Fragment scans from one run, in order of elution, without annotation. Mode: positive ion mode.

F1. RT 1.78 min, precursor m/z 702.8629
90.9771 10
158.9640 16
226.9513 100
294.9387 6
362.9261 18
430.9131 5

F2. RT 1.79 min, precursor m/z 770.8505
90.9771 10
158.9640 15
226.9513 100
294.9386 6
362.9260 23
430.9131 11

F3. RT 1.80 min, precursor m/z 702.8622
90.9771 7
158.9641 16
226.9513 100
294.9398 6
362.9263 20
430.9152 5

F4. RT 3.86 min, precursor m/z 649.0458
69.9861 5
153.0181 47
395.0439 6
421.0183 5
531.0580 10
536.7197 5
547.0491 7
559.0453 6
577.0619 10
587.0424 14
599.7817 5
603.0406 13
631.0277 6
649.0454 100

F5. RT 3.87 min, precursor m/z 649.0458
50.9516 6
82.9164 7
153.0184 54
321.8081 8
335.9057 9
335.9442 24
421.0204 8
425.1323 13
440.0962 7
531.0575 8
549.3173 8
587.0452 11
603.0398 16
649.0446 100

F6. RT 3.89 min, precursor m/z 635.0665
153.0183 48
159.9789 5
161.0141 5
178.9523 5
207.9270 6
226.8914 5
272.1401 8
335.9545 24
344.7135 5
425.1577 8
453.0468 7
512.6068 7
533.0477 5
635.0673 100

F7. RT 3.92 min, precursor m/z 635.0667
82.0420 5
82.9219 8
153.0186 32
244.0322 6
335.8881 6
335.9236 16
335.9608 8
425.1197 7
453.0412 7
509.6977 7
626.6677 7
635.0658 100

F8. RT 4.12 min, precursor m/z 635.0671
153.0182 50
154.0219 6
319.0444 11
320.0484 5
321.0492 6
335.9105 8
335.9496 12
336.0042 4
336.0962 4
437.0518 4
452.7580 4
453.0439 9
555.3307 6
635.0654 100

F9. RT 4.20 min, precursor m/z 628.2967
82.9269 5
94.0078 5
96.1200 4
108.1394 4
249.1120 100
267.1240 7
335.8654 12
335.9062 7
357.8095 5
425.0792 10
552.1085 5
583.7990 5

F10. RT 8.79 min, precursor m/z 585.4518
67.0548 11
81.0704 12
95.0858 16
109.1016 11
121.1014 11
133.1010 14
135.1172 14
147.1165 12
261.2200 10
335.2575 8
336.1433 13
336.1855 24
567.4439 10
585.4476 100

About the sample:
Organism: Morella pensylvanica
Mass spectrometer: Orbitrap Fusion
Setting: botanical garden, adult live plants
Material: stem
Dataset: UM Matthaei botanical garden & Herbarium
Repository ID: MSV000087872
